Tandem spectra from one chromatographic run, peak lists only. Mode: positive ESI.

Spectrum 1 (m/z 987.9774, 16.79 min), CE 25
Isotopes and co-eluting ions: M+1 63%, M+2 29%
81.0701 0.012
83.0859 0.010
88.1123 0.042
95.0858 0.012
97.1014 0.011
102.1279 1.000
103.1314 0.074
184.0730 0.048
264.2687 0.010
301.2240 0.011

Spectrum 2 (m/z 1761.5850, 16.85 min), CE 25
81.0703 0.042
83.0859 0.038
95.0858 0.061
97.1014 0.032
109.1013 0.039
111.1169 0.017
121.1012 0.032
123.1168 0.020
135.1167 0.035
149.1322 0.018
150.8759 0.011
151.1472 0.012
239.2361 0.013
247.2417 0.026
265.2520 0.090
266.2555 0.016
339.2885 0.029
575.5026 0.023
577.5177 0.453
578.5214 0.218
601.5182 0.024
602.5212 0.013
603.5335 1.000
604.5368 0.531
605.5491 0.031
606.5518 0.015
629.5500 0.036
630.5533 0.022

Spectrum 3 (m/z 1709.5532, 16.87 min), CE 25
81.0703 0.041
83.0859 0.040
85.1016 0.018
95.0858 0.059
97.1015 0.029
109.1013 0.038
111.1170 0.015
121.1012 0.018
123.1169 0.023
135.1166 0.021
144.3730 0.013
239.2367 0.045
247.2412 0.017
265.2519 0.062
266.2555 0.013
313.2731 0.016
549.4881 0.015
551.5023 0.290
552.5058 0.132
575.5031 0.049
576.5067 0.028
577.5176 1.000
578.5212 0.521
579.5340 0.049
580.5370 0.025
603.5340 0.394
604.5374 0.214
605.5497 0.019

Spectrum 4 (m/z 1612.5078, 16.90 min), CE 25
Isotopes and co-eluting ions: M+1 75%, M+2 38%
81.0703 0.202
83.0860 0.255
85.1016 0.148
95.0858 0.265
97.1015 0.354
109.1014 0.211
111.1169 0.167
123.1167 0.140
125.1325 0.094
137.1322 0.093
237.2207 0.095
239.2364 0.672
240.2404 0.106
255.2315 0.145
257.2466 0.321
497.4924 0.091
551.5023 0.149
552.5046 0.071
575.5019 0.747
576.5060 0.407
577.5177 0.810
578.5215 0.474
579.5336 0.625
580.5370 0.383
603.5342 1.000
604.5372 0.597
735.7225 0.162
736.7256 0.135

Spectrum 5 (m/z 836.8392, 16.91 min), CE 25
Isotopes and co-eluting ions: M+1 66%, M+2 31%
102.1280 1.000
184.0731 0.056
537.4873 0.019
551.5029 0.011
563.5020 0.035
577.5187 0.014
651.5321 0.016

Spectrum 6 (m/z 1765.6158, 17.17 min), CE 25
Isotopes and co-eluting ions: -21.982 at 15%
81.0704 0.065
83.0860 0.052
85.1016 0.037
95.0858 0.092
97.1015 0.056
109.1013 0.062
111.1169 0.031
121.1013 0.022
123.1168 0.042
135.1166 0.029
137.1321 0.025
239.2367 0.027
265.2520 0.077
267.2676 0.037
341.3036 0.025
575.5029 0.031
577.5178 0.476
578.5215 0.238
579.5333 0.501
580.5369 0.237
603.5340 0.710
604.5375 0.382
605.5491 1.000
606.5529 0.540
607.5649 0.178
608.5684 0.089
631.5651 0.067
632.5684 0.036

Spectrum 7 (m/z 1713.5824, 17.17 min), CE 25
81.0704 0.049
83.0860 0.038
85.1015 0.035
95.0858 0.067
97.1013 0.040
109.1012 0.046
111.1167 0.016
121.1010 0.012
123.1167 0.028
125.1323 0.010
135.1162 0.010
137.1324 0.016
144.8766 0.011
239.2366 0.054
265.2513 0.025
267.2668 0.030
313.2731 0.013
551.5023 0.326
552.5059 0.163
577.5178 0.462
578.5215 0.247
579.5333 1.000
580.5366 0.523
605.5494 0.365
606.5529 0.196
853.7298 0.030
879.7503 0.015
883.7709 0.024

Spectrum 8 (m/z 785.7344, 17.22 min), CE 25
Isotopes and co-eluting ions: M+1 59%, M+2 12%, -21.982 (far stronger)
184.0730 0.093
185.0762 0.010
785.7338 1.000

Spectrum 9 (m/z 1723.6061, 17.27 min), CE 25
81.0703 0.101
83.0860 0.141
85.1015 0.101
95.0858 0.127
97.1013 0.155
109.1012 0.100
111.1168 0.093
123.1170 0.055
135.1168 0.045
239.2370 0.065
265.2517 0.073
551.5018 0.047
563.5388 0.457
564.5410 0.241
577.5179 1.000
578.5211 0.547
579.5332 0.912
580.5370 0.478
589.5549 0.307
590.5574 0.190
603.5342 0.318
604.5359 0.185
605.5498 0.931
606.5534 0.462
607.5617 0.064
867.7845 0.055
879.7421 0.093
905.7690 0.068

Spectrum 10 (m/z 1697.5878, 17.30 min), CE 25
81.0700 0.089
83.0857 0.070
85.1014 0.095
95.0859 0.133
97.1012 0.090
109.1010 0.069
123.1167 0.056
239.2373 0.063
265.2509 0.069
537.5233 0.174
538.5235 0.075
551.4974 0.108
552.5034 0.077
563.5377 0.334
564.5434 0.178
565.5488 0.065
577.5179 0.808
578.5215 0.466
579.5336 1.000
580.5369 0.520
603.5323 0.080
604.5385 0.060
605.5492 0.603
606.5540 0.354
841.7587 0.059
853.7339 0.124
867.7665 0.072
879.7347 0.203

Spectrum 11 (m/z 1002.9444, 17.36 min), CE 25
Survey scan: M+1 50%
88.0762 0.016
88.1125 1.000
102.1281 0.065

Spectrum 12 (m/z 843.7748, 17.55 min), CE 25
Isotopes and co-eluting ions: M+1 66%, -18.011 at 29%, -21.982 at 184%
85.1014 0.012
184.0739 0.007
210.9327 0.011
210.9581 0.007
301.2297 0.008
565.5539 0.015
587.5371 0.009
843.7755 1.000

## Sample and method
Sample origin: Mus musculus
Mass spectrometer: Thermo Q Exactive Plus Orbitrap
Sample: genotype: wild type; time: 3 h NAC; treatment: 24 h fasting then N-acetylcysteine; material: liver; method: positive mode, reversed phase C18; chromatography: Reversed phase; ACQUITY UPLC CSH C18 (100 x 2.1mm,1.7um)
Project: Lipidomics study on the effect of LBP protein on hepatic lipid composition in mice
